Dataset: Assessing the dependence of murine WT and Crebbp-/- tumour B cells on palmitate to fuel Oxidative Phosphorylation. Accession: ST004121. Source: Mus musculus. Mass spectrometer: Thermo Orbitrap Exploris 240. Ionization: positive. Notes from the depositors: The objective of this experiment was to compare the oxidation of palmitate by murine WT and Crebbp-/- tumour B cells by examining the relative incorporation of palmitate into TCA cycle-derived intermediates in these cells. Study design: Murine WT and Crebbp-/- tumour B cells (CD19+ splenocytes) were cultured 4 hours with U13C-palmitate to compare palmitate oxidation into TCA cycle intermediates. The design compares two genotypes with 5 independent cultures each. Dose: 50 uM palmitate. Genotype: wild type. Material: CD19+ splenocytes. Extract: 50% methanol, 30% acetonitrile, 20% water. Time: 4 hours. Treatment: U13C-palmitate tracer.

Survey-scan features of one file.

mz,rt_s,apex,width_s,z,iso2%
866.759,910,5.3e4,20,-,-
790.323,910,4.9e4,14,-,-
822.795,911,8.8e5,12,1,11
811.804,911,5.5e5,14,-,-
128.950,911,4.9e5,8,-,-
782.776,911,3.5e5,12,1,-
789.822,911,2.5e5,11,-,-
895.786,911,2.4e5,8,1,-
663.848,911,2.2e5,9,-,-
707.812,911,1.9e5,9,-,-
634.820,911,1.7e5,10,-,-
764.739,911,1.4e5,13,-,-
854.296,911,1.3e5,6,-,-
128.974,911,1.2e5,12,-,-
770.314,911,1.0e5,14,-,-
318.888,911,8.2e4,11,-,-
637.797,911,8.0e4,10,-,-
128.934,911,7.7e4,15,-,-
271.188,911,7.6e4,16,-,-
234.967,911,6.8e4,8,-,-
186.957,911,5.2e4,14,-,-
168.976,911,4.7e4,10,-,-
769.812,912,5.8e5,16,1,-
592.805,912,5.2e5,10,-,-
727.821,912,5.0e5,11,1,-
442.901,912,4.7e5,12,1,-
658.775,912,4.4e5,11,-,-
862.813,912,4.1e5,10,-,-
720.776,912,3.5e5,11,-,-
106.972,912,3.1e5,16,-,-
696.821,912,3.1e5,10,1,-
601.848,912,2.8e5,9,-,-
864.786,912,2.3e5,16,1,-
804.758,912,2.2e5,10,-,-
665.821,912,2.0e5,14,-,-
831.813,912,1.8e5,13,2,-
559.856,912,1.8e5,8,-,-
844.776,912,1.6e5,12,-,-
70.317,912,1.5e5,9,-,-
79.648,912,1.3e5,7,-,-
843.306,912,1.2e5,17,-,-
729.794,912,1.2e5,13,-,-
742.758,912,1.2e5,9,-,-
550.838,912,1.2e5,7,-,-
72.759,912,1.2e5,7,-,-
579.866,912,1.1e5,9,-,-
675.341,912,1.1e5,9,-,-
886.769,912,1.1e5,7,-,-
317.916,912,9.5e4,6,-,-
497.856,912,8.6e4,8,-,-
75.201,912,8.3e4,8,-,-
855.767,912,7.7e4,12,-,-
781.305,912,7.7e4,9,-,-
740.785,912,7.6e4,12,-,-
77.206,912,6.5e4,10,-,-
82.090,912,5.3e4,10,-,-
91.422,912,4.9e4,8,-,-
79.725,912,4.7e4,12,-,-
253.924,912,4.6e4,11,-,-
698.794,913,9.1e5,9,1,5
212.936,913,7.9e5,12,-,-
212.033,913,6.2e5,11,-,-
842.804,913,5.5e5,12,1,-
314.903,913,4.9e5,11,-,-
685.830,913,4.8e5,9,1,-
760.794,913,4.6e5,9,1,-
780.803,913,3.5e5,10,1,-
420.867,913,2.3e5,10,-,-
539.847,913,1.8e5,9,-,-
759.323,913,1.4e5,10,2,-
603.821,913,1.3e5,7,-,-
812.305,913,1.3e5,8,-,-
561.829,913,1.3e5,8,-,-
621.857,913,1.2e5,8,-,-
875.777,913,1.2e5,16,-,-
826.740,913,1.1e5,10,-,-
226.993,913,9.0e4,17,-,-
644.340,913,8.8e4,6,-,-
88.979,913,8.0e4,11,-,-
250.949,913,7.6e4,8,-,-
292.876,913,7.5e4,9,-,-
686.332,913,7.5e4,13,2,-
466.856,913,7.4e4,7,-,-
656.803,913,7.3e4,15,-,-
697.323,913,6.9e4,10,2,-
209.973,913,5.2e4,12,-,-
358.919,914,7.8e5,11,-,-
636.793,914,7.5e5,10,-,-
758.821,914,6.2e5,13,-,-
853.795,914,5.7e5,12,1,-
674.839,914,4.5e5,11,-,-
398.885,914,2.9e5,11,-,-
274.900,914,2.7e5,10,-,-
747.830,914,2.5e5,12,1,-
590.857,914,2.3e5,8,-,-
581.838,914,2.2e5,7,-,-
612.839,914,2.2e5,12,-,-
873.804,914,2.0e5,12,-,-
833.785,914,2.0e5,15,-,-
749.803,914,1.5e5,10,-,-
528.856,914,1.1e5,8,-,-
728.323,914,9.4e4,14,2,-
252.025,914,8.6e4,13,-,-
613.340,914,7.3e4,7,-,-
85.221,914,6.6e4,9,-,-
102.974,914,6.6e4,10,-,-
292.921,914,5.8e4,10,-,-
731.754,914,5.5e4,20,-,-
274.931,914,4.9e4,7,-,-
162.111,914,4.8e4,15,-,-
705.839,915,2.8e5,11,-,-
168.950,915,2.4e5,10,-,-
274.918,915,2.3e5,10,-,-
623.830,915,1.9e5,8,-,-
718.803,915,1.7e5,10,-,-
354.896,915,1.6e5,10,-,-
717.332,915,1.4e5,12,-,-
128.958,915,1.4e5,7,-,-
203.085,915,1.0e5,29,-,-
234.931,915,9.5e4,11,-,-
748.332,915,7.8e4,13,2,-
316.189,915,6.1e4,16,-,-
784.736,915,6.1e4,6,-,-
193.161,915,5.5e4,10,-,-
552.825,915,5.3e4,9,-,-
128.957,916,6.3e5,9,-,-
791.795,916,1.8e5,14,-,-
340.898,916,9.9e4,6,-,-
823.297,916,9.1e4,16,-,-
215.158,916,6.2e4,20,-,-
780.835,916,6.1e4,10,-,-
817.722,916,6.1e4,19,-,-
813.776,916,6.1e4,17,-,-
375.189,916,5.8e4,20,-,-
234.867,916,5.0e4,12,-,-
751.776,916,4.9e4,8,-,-
870.703,916,4.7e4,5,-,-
801.314,917,1.5e5,11,-,-
802.785,917,1.4e5,7,-,-
837.718,917,7.1e4,12,-,-
175.133,917,6.3e4,6,-,-
212.088,921,1.3e5,8,-,-
872.773,924,4.7e4,4,-,-
788.790,924,4.5e4,7,-,-
766.808,925,8.0e4,6,-,-
830.781,925,5.2e4,5,-,-
892.781,925,4.6e4,5,-,-
118.086,926,6.7e5,10,-,-
808.799,926,7.7e4,6,-,-
735.808,926,7.1e4,5,-,-
693.817,926,6.8e4,4,-,-
777.799,926,6.6e4,6,-,-
819.790,926,6.5e4,6,-,-
754.786,926,6.4e4,7,-,-
861.781,926,5.9e4,7,-,-
858.777,926,5.4e4,4,-,-
816.787,927,1.1e5,6,-,-
502.813,927,8.7e4,7,-,-
692.785,927,8.3e4,6,-,-
568.785,927,7.6e4,7,-,-
630.785,927,7.3e4,6,-,-
682.826,927,7.0e4,4,-,-
838.768,927,6.8e4,6,-,-
714.768,927,5.9e4,6,-,-
462.820,928,2.0e5,7,-,-
732.804,928,1.4e5,7,-,-
648.822,928,1.3e5,7,-,-
502.839,928,1.3e5,7,-,-
586.821,928,1.3e5,7,-,-
670.804,928,1.2e5,7,-,-
524.821,928,9.5e4,7,-,-
608.803,928,9.4e4,7,-,-
710.822,928,6.8e4,6,-,-
774.795,928,5.4e4,5,-,-
546.803,928,5.2e4,6,-,-
709.649,928,4.8e4,6,-,-
290.884,929,7.9e5,7,-,-
356.856,929,4.2e5,7,-,-
334.874,929,3.2e5,7,-,-
396.849,929,3.0e5,7,-,-
542.857,929,1.8e5,7,-,-
418.857,929,1.7e5,7,-,-
440.838,929,1.6e5,7,-,-
686.778,929,1.2e5,4,-,-
564.839,929,1.1e5,7,-,-
480.857,929,1.1e5,7,-,-
396.874,929,9.6e4,7,-,-
832.761,929,8.4e4,6,-,-
268.902,929,7.9e4,9,-,-
626.840,929,7.0e4,6,-,-
292.882,929,6.8e4,7,-,-
224.912,929,6.2e4,7,-,-
770.760,929,6.1e4,4,-,-
518.787,929,5.2e4,4,-,-
584.759,929,4.9e4,4,-,-
78.956,930,7.2e5,6,-,-
184.920,930,6.4e5,9,-,-
412.823,930,1.7e5,6,-,-
478.794,930,1.3e5,6,-,-
434.830,930,1.2e5,6,-,-
456.812,930,1.0e5,6,-,-
580.813,930,9.9e4,7,-,-
664.796,930,9.5e4,7,-,-
312.892,930,9.2e4,8,-,-
518.813,930,9.1e4,7,-,-
748.778,930,8.8e4,6,-,-
602.796,930,8.4e4,5,-,-
540.795,930,6.6e4,4,-,-
186.918,930,4.9e4,9,-,-
624.778,930,4.9e4,4,-,-
562.777,930,4.7e4,4,-,-
249.206,930,4.5e4,100,-,-
306.858,931,5.2e5,7,-,-
94.930,931,4.8e5,4,-,-
372.830,931,2.6e5,6,-,-
350.848,931,2.3e5,7,-,-
558.831,931,1.3e5,7,-,-
428.797,931,1.1e5,7,-,-
680.770,931,1.1e5,6,-,-
494.768,931,1.0e5,7,-,-
146.926,931,9.7e4,14,-,-
702.752,931,8.3e4,5,-,-
496.831,931,8.2e4,8,-,-
534.787,931,6.9e4,6,-,-
764.752,931,6.7e4,5,-,-
709.792,931,5.9e4,18,-,-
600.733,931,5.4e4,5,-,-
556.769,931,5.3e4,5,-,-
848.735,931,5.1e4,4,-,-
266.866,932,8.5e5,9,-,-
596.787,932,1.3e5,6,-,-
412.848,932,9.7e4,7,-,-
780.726,932,9.6e4,5,-,-
472.786,932,7.3e4,8,-,-
308.856,932,6.6e4,7,-,-
618.769,932,6.6e4,6,-,-
718.726,932,6.2e4,6,-,-
284.876,932,5.2e4,8,-,-
352.846,932,4.8e4,7,-,-
802.708,932,4.8e4,4,-,-
388.804,933,1.8e5,8,-,-
574.805,933,1.3e5,9,-,-
268.864,933,1.2e5,8,-,-
696.744,933,1.1e5,6,-,-
450.804,933,1.1e5,7,-,-
328.866,933,8.3e4,8,-,-
512.805,933,8.0e4,7,-,-
796.700,933,7.7e4,7,-,-
510.742,933,7.6e4,8,-,-
634.743,933,5.7e4,7,-,-
818.682,933,5.1e4,7,-,-
656.725,933,4.7e4,6,-,-
200.894,934,6.1e5,21,-,-
322.832,934,3.7e5,19,-,-
366.822,934,2.1e5,19,-,-
612.761,934,1.3e5,17,-,-
344.840,934,1.0e5,17,-,-
202.892,934,1.0e5,22,-,-
428.822,934,9.7e4,19,-,-
528.779,934,9.1e4,16,-,-
324.830,934,7.4e4,20,-,-
650.717,934,7.3e4,10,-,-
488.760,934,6.8e4,8,-,-
734.700,934,6.8e4,6,-,-
80.954,934,6.6e4,14,-,-
550.761,934,5.9e4,17,-,-
78.956,935,9.5e5,10,-,-
590.779,935,1.5e5,16,-,-
712.718,935,1.2e5,15,-,-
444.770,935,9.1e4,18,-,-
340.804,935,8.0e4,15,-,-
526.716,935,7.0e4,8,-,-
812.674,935,6.6e4,13,1,-
406.776,935,4.7e4,18,-,-
282.840,935,8.5e5,18,1,23
404.778,935,1.4e5,17,-,-
466.778,935,1.1e5,17,-,-
779.669,936,4.8e4,9,1,-
768.645,936,4.5e4,8,-,-
216.868,937,5.7e5,14,-,-
96.928,937,3.5e5,10,-,-
606.753,937,1.8e5,13,-,-
198.923,937,1.4e5,15,-,-
460.770,937,1.3e5,9,-,-
252.047,937,1.3e5,32,-,-
482.752,937,9.9e4,14,-,-
384.794,937,7.3e4,14,-,-
750.673,937,7.1e4,14,-,-
666.691,937,7.1e4,12,-,-
646.707,937,7.0e4,10,-,-
260.858,937,6.7e4,13,-,-
522.771,937,5.4e4,8,-,-
180.872,937,5.2e4,9,-,-
243.981,938,2.5e5,14,-,-
314.788,938,2.2e5,9,-,-
354.780,938,1.8e5,11,-,-
444.796,938,1.5e5,14,-,-
376.788,938,7.4e4,8,-,-
288.007,938,7.3e4,15,-,-
828.648,938,6.8e4,11,-,-
276.832,938,6.5e4,10,-,-
624.725,938,5.9e4,8,-,-
400.768,938,5.9e4,8,-,-
706.710,938,5.1e4,8,-,-
542.690,938,4.9e4,13,-,-
520.708,938,4.8e4,11,-,-
684.203,938,4.6e4,69,-,-
382.796,939,2.5e5,15,-,-
300.812,939,2.0e5,12,-,-
232.842,939,1.7e5,10,-,-
628.735,939,1.5e5,14,-,-
218.866,939,1.3e5,13,-,-
622.727,939,1.2e5,9,-,-
728.692,939,1.2e5,13,1,50
744.666,939,1.1e5,10,1,50
232.040,939,9.9e4,33,-,-
420.752,939,9.8e4,13,-,-
660.683,939,9.4e4,9,-,-
316.786,939,9.1e4,8,-,-
560.727,939,7.0e4,9,-,-
566.735,939,6.9e4,14,-,-
766.647,939,6.2e4,11,-,-
476.744,939,5.9e4,9,-,-
414.744,939,5.8e4,8,-,-
690.735,939,5.1e4,15,-,-
370.754,939,4.9e4,8,-,-
436.726,939,4.5e4,9,-,-
298.814,940,6.9e5,12,-,-
338.806,940,2.9e5,14,-,-
398.770,940,1.9e5,9,-,-
644.709,940,1.5e5,11,1,-
360.814,940,1.1e5,11,-,-
422.177,940,1.1e5,24,-,-
544.753,940,9.9e4,12,-,-
332.162,940,8.3e4,17,-,-
234.840,940,6.7e4,9,-,-
608.751,940,6.4e4,11,-,-
356.778,940,6.0e4,10,-,-
582.709,940,5.8e4,11,-,-
506.797,940,4.8e4,12,-,-
782.621,940,4.6e4,7,-,-
504.734,941,7.4e4,13,-,-
630.733,941,5.3e4,16,-,-
391.163,941,4.9e4,20,-,-
678.712,941,4.8e4,15,-,-
277.095,942,9.1e4,21,-,-
460.745,942,5.4e4,15,-,-
682.665,942,4.7e4,9,-,-
102.055,944,4.7e5,35,-,-
421.174,944,4.2e5,35,-,-
104.071,945,7.9e5,26,-,-
118.086,945,6.4e5,24,-,-
194.085,945,5.5e5,25,-,-
828.257,946,6.8e4,7,-,-
238.891,946,6.2e4,12,-,-
274.826,946,4.8e4,12,-,-
218.892,947,5.1e4,17,-,-
494.768,947,4.6e4,8,-,-
350.848,948,1.5e5,10,-,-
372.830,948,1.1e5,13,-,-
710.078,948,7.2e4,10,-,-
412.823,948,5.2e4,11,-,-
258.884,948,4.6e4,22,-,-
356.856,949,9.2e4,11,-,-
558.831,949,6.8e4,13,-,-
258.852,949,6.2e4,15,-,-
218.860,949,5.6e4,15,-,-
234.870,949,5.2e4,13,-,-
284.876,949,4.8e4,9,-,-
324.856,949,4.7e4,14,-,-
194.085,950,6.8e5,4,-,-
334.874,950,9.5e4,12,-,-
128.954,951,4.6e5,7,-,-
250.892,951,4.4e5,16,-,-
290.884,951,2.2e5,14,-,-
180.904,951,1.1e5,24,-,-
312.026,951,9.5e4,21,-,-
272.033,951,6.9e4,24,-,-
234.918,952,1.9e5,36,-,-
228.007,952,9.3e4,42,-,-
196.878,952,6.5e4,19,-,-
308.882,952,5.4e4,19,-,-
710.221,953,7.6e4,6,-,-
222.917,953,4.7e4,29,-,-
168.946,954,1.5e5,39,-,-
274.910,954,8.9e4,20,-,-
212.081,954,5.1e4,25,-,-
202.886,955,6.9e4,23,-,-
118.086,956,5.3e5,8,-,-
212.089,956,2.9e5,15,-,-
218.895,956,8.0e4,25,-,-
828.090,956,6.8e4,12,-,-
377.997,956,6.1e4,24,-,-
284.867,956,5.5e4,22,-,-
202.918,957,9.3e4,27,-,-
461.139,958,3.9e5,31,-,-
242.878,958,6.9e4,23,-,-
212.137,958,5.6e4,21,-,-
407.188,958,5.3e4,24,-,-
178.903,959,5.0e4,27,-,-
